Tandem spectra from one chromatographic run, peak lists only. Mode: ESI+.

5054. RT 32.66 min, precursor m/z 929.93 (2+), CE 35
#Product m/z	I(rel)
689.41	21
715.89	20
733.92	23
742.69	30
798.04	28
799.25	23
800.37	25
806.80	19
807.59	19
816.08	100
818.33	18
838.74	14
842.32	15
847.63	70
856.68	61
873.57	16
912.31	50
913.43	19
921.10	28
1041.39	47
1042.39	25
1170.47	51
1171.47	26
1184.56	14
1188.43	23
1283.54	15
1298.44	47
1299.53	20

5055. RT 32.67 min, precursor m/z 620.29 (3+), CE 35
#Product m/z	I(rel)
571.28	9
649.84	4
742.84	6
806.87	36
847.38	5
856.49	100

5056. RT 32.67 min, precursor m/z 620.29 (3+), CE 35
#Product m/z	I(rel)
571.44	9
649.89	3
742.85	3
798.05	3
807.01	34
847.76	5
856.54	100

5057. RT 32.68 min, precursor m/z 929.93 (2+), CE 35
#Product m/z	I(rel)
689.30	19
716.05	22
734.51	19
742.61	38
743.48	21
782.25	19
798.14	23
799.32	27
800.45	20
807.12	35
816.14	100
818.26	15
843.03	20
847.35	26
848.12	37
856.62	66
912.58	39
913.47	17
921.16	44
1041.42	46
1042.47	22
1170.53	41
1171.45	28
1188.54	22
1189.53	16
1283.56	15
1298.57	29
1299.48	21

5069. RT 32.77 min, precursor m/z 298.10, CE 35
#Product m/z	I(rel)
135.94	100
144.87	2
162.92	6

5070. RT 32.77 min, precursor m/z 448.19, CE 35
#Product m/z	I(rel)
259.07	100
277.16	8
284.08	52
301.12	76
302.13	7
319.09	29
385.09	3
388.13	9
402.24	5
406.16	50
413.14	5
430.19	50
431.26	13

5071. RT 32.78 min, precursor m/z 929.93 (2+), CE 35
#Product m/z	I(rel)
524.24	25
554.21	25
642.76	28
653.11	25
669.40	26
689.40	23
707.14	37
716.01	74
734.39	28
742.87	47
782.06	27
793.13	26
807.16	62
815.81	100
816.46	58
842.47	52
847.24	65
847.94	75
856.38	45
856.99	71
912.56	45
1041.40	54
1042.45	23
1170.41	68
1171.53	48
1188.45	23
1283.60	36
1298.69	60

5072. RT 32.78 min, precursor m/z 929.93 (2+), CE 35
#Product m/z	I(rel)
299.96	13
642.97	12
668.65	12
689.25	24
715.80	15
734.09	12
742.47	29
782.04	18
798.05	27
807.17	25
816.32	100
842.45	17
847.59	42
856.59	36
912.44	51
913.34	11
921.18	27
1041.55	32
1042.41	12
1060.30	11
1169.43	11
1170.45	31
1171.51	18
1188.27	11
1189.54	14
1283.24	11
1298.15	14
1484.67	11

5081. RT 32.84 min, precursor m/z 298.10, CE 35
#Product m/z	I(rel)
135.88	100
162.94	6

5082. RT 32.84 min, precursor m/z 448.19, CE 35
#Product m/z	I(rel)
259.07	100
277.12	9
284.10	52
301.10	72
302.13	9
319.21	35
385.05	3
388.15	8
402.23	5
406.17	56
413.09	5
430.20	52
431.27	13

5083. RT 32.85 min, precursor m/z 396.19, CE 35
#Product m/z	I(rel)
234.07	100
378.12	2

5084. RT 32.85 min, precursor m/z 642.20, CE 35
#Product m/z	I(rel)
232.93	4
308.12	100
525.38	7
552.61	6
558.32	5
559.06	4
589.44	2
618.55	5
624.10	7

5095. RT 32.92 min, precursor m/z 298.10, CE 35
#Product m/z	I(rel)
135.90	100
144.92	2
162.93	6

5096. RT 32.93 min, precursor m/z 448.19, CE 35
#Product m/z	I(rel)
259.11	100
277.18	8
284.08	58
301.07	72
302.00	8
319.12	34
363.31	2
385.18	2
388.17	8
402.30	6
406.16	50
413.12	6
430.19	54
431.20	13

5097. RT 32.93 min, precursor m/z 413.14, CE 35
#Product m/z	I(rel)
268.08	3
281.02	100

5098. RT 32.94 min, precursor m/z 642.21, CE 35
#Product m/z	I(rel)
233.06	5
308.09	100
558.20	4
582.32	4
590.36	3
618.49	3
624.00	5

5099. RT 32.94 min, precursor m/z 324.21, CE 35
#Product m/z	I(rel)
212.07	3
268.12	100

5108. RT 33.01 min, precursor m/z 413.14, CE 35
#Product m/z	I(rel)
268.12	3
281.03	100

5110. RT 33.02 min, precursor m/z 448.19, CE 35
#Product m/z	I(rel)
216.88	2
259.07	49
260.18	100
277.12	5
278.15	10
284.11	28
285.17	52
301.08	34
302.11	79
303.02	12
319.16	20
320.24	41
386.10	4
388.12	2
389.20	13
403.23	8
405.41	4
406.13	6
407.23	76
414.11	10
431.15	80
432.17	20

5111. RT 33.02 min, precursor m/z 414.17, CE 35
#Product m/z	I(rel)
281.04	18
282.05	49
379.09	100
396.11	3
396.91	15

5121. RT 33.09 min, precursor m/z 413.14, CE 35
#Product m/z	I(rel)
268.07	3
281.06	100

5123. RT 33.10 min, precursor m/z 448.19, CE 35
#Product m/z	I(rel)
216.10	3
216.93	2
259.07	68
260.17	100
277.12	3
278.11	12
284.13	29
285.10	69
301.12	33
302.13	84
303.05	7
319.27	22
320.15	43
386.09	5
389.22	13
403.18	14
406.43	12
407.29	84
414.16	4
431.14	96
432.22	22

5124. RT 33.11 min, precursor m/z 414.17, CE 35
#Product m/z	I(rel)
269.05	2
281.07	25
282.14	65
379.12	100
395.87	6
396.76	13

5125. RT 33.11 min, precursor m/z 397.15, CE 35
#Product m/z	I(rel)
176.99	4
203.20	4
216.01	8
217.75	6
234.35	7
235.03	9
263.30	5
265.99	8
282.07	5
283.13	9
287.58	5
292.16	13
297.72	4
300.22	5
307.11	6
311.02	4
327.10	4
330.68	15
337.14	7
337.95	12
345.93	4
351.33	8
353.08	7
379.15	100
380.42	11
382.33	9
387.96	21
388.72	4

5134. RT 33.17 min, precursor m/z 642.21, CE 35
#Product m/z	I(rel)
308.06	100
335.09	2
624.22	4

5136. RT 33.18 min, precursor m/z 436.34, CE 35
#Product m/z	I(rel)
214.08	3
278.66	2
355.05	4
390.94	100
418.12	9

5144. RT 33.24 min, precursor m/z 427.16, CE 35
#Product m/z	I(rel)
184.59	3
265.07	3
305.26	3
305.99	4
369.32	4
373.07	5
391.07	40
409.05	100

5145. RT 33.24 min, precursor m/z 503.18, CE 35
#Product m/z	I(rel)
309.25	2
323.23	6
341.15	100
372.17	4
405.26	32
485.35	3

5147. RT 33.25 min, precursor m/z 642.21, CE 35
#Product m/z	I(rel)
215.12	3
233.01	3
234.04	3
308.02	100
309.03	92
311.14	3
335.95	3
454.29	3
510.32	3
527.83	4
539.06	4
552.52	5
575.85	7
581.17	2
583.22	9
590.42	4
600.74	7
603.51	9
607.40	5
624.17	3
625.25	7

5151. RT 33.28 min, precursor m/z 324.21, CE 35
#Product m/z	I(rel)
212.06	3
268.10	100

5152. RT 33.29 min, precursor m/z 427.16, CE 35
#Product m/z	I(rel)
265.13	7
303.10	2
306.12	5
373.00	5
383.16	4
391.12	36
409.10	100
418.13	4

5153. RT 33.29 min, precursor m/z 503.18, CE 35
#Product m/z	I(rel)
309.56	2
323.15	6
341.10	100
359.15	3
372.23	3
405.29	22
484.40	6
485.30	4

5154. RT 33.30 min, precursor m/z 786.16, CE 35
#Product m/z	I(rel)
341.22	4
348.03	100
439.10	50
538.44	3
555.74	5
604.86	2
717.16	4
723.53	2
730.46	3
768.21	8
768.97	2

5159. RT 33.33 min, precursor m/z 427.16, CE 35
#Product m/z	I(rel)
247.23	2
305.12	3
306.17	4
372.97	4
381.03	2
383.26	3
391.06	39
409.01	100

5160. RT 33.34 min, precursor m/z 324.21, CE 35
#Product m/z	I(rel)
212.01	3
268.11	100

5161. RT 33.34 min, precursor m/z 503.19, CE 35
#Product m/z	I(rel)
175.02	2
309.26	3
323.10	8
341.12	100
371.25	2
372.30	2
405.21	21
468.33	2
484.20	4
485.23	5
487.09	2

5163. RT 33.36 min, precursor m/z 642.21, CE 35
#Product m/z	I(rel)
216.12	4
233.07	8
233.93	2
291.08	3
308.08	100
309.18	77
335.44	3
385.37	3
397.32	3
445.36	2
459.21	2
526.23	6
539.93	4
555.46	3
583.33	6
598.95	3
622.65	7
624.79	5

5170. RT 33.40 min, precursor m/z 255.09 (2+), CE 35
#Product m/z	I(rel)
129.95	5
147.98	3
179.01	11
202.02	100
223.57	5
232.22	3
233.12	3
236.99	3
246.53	13
308.05	84

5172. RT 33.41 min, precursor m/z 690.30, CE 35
#Product m/z	I(rel)
293.05	11
301.02	13
309.23	4
329.28	27
347.05	52
349.61	9
364.85	9
383.22	10
438.94	6
457.33	5
469.96	17
474.95	35
492.90	49
509.12	14
511.03	100
514.21	6
528.31	10
543.94	9
584.13	5
591.98	5
636.85	16
654.58	71
660.66	38
668.88	16
671.53	13
672.22	6
672.98	15
679.47	29

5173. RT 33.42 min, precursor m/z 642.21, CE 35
#Product m/z	I(rel)
233.21	4
234.12	8
259.32	3
275.81	4
308.09	96
309.08	100
323.15	3
326.98	4
335.48	3
389.10	6
427.53	2
435.17	3
469.13	2
495.43	2
510.20	3
535.43	2
581.23	11
582.32	3
583.20	12
584.15	6
590.79	3
607.09	3
607.74	5
613.17	3
625.45	8
631.50	3
633.89	6

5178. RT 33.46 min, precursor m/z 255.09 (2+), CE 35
#Product m/z	I(rel)
129.94	4
147.94	3
178.97	11
202.00	100
223.53	3
232.02	3
233.05	4
237.01	2
246.55	11
308.05	91

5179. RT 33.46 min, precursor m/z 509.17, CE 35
#Product m/z	I(rel)
178.95	7
202.05	10
259.11	7
308.13	100
379.95	6
491.07	4

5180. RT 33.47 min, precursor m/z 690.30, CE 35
#Product m/z	I(rel)
255.24	4
283.16	8
301.04	12
310.96	4
328.91	19
347.00	33
378.19	3
454.88	4
475.01	14
492.71	12
495.20	12
498.82	4
509.16	15
510.76	100
523.87	4
526.89	4
536.24	2
543.00	11
556.53	5
583.24	2
601.25	6
609.17	4
615.31	2
618.86	9
654.78	3
672.93	7
676.70	4
681.91	4

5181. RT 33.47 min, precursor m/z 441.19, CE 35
#Product m/z	I(rel)
130.77	4
148.96	80
253.05	5
256.10	3
261.18	100
267.13	3
270.86	2
279.18	47
310.29	3
311.17	13
335.13	2
339.23	2
354.74	4
367.03	4
368.03	3
379.50	5
383.29	3
397.37	12
398.07	3
405.04	12
410.45	5
421.01	4
423.30	32

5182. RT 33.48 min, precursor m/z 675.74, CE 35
#Product m/z	I(rel)
217.28	39
283.16	71
287.37	42
305.22	29
314.93	31
363.15	66
367.22	28
370.95	23
392.53	27
432.21	28
444.06	27
472.37	26
480.97	96
494.61	27
516.11	26
529.01	32
547.47	26
564.36	32
579.93	99
589.23	30
593.82	42
601.22	100
628.64	45
629.42	83
637.07	50
639.04	34
657.27	39
658.73	50

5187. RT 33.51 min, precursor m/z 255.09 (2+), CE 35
#Product m/z	I(rel)
130.00	3
147.97	3
178.96	10
202.02	100
223.51	4
233.08	3
237.10	2
246.51	13
308.03	85

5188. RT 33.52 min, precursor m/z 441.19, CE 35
#Product m/z	I(rel)
130.95	4
148.99	100
261.04	94
279.02	34
306.01	3
311.13	6
335.21	2
343.29	3
368.01	4
383.15	5
395.43	4
398.30	2
423.25	20
431.85	2

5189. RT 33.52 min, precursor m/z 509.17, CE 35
#Product m/z	I(rel)
161.77	2
179.06	4
202.06	13
259.20	4
308.06	100
380.08	6
490.44	2

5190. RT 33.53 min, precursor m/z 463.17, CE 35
#Product m/z	I(rel)
199.01	2
283.23	6
287.07	100
288.26	6
301.12	28
332.32	7
342.97	2
344.18	3
445.23	28
446.30	4

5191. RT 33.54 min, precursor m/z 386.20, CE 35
#Product m/z	I(rel)
126.90	2
144.90	8
162.93	10
206.87	3
216.86	4
236.29	7
236.93	48
240.94	6
253.88	3
258.88	38
276.91	12
294.97	100
332.46	4
368.66	26

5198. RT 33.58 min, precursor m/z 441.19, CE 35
#Product m/z	I(rel)
131.00	6
148.95	96
261.12	100
279.04	31
311.16	6
364.10	2
423.34	10

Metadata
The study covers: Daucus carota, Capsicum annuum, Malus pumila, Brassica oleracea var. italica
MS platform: LTQ-FT (Thermo Fisher Scientific)
Run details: isolate: KDRI2022_SE62_KP014; organism: Cucurbita maxima; tissue: fruit
Dataset: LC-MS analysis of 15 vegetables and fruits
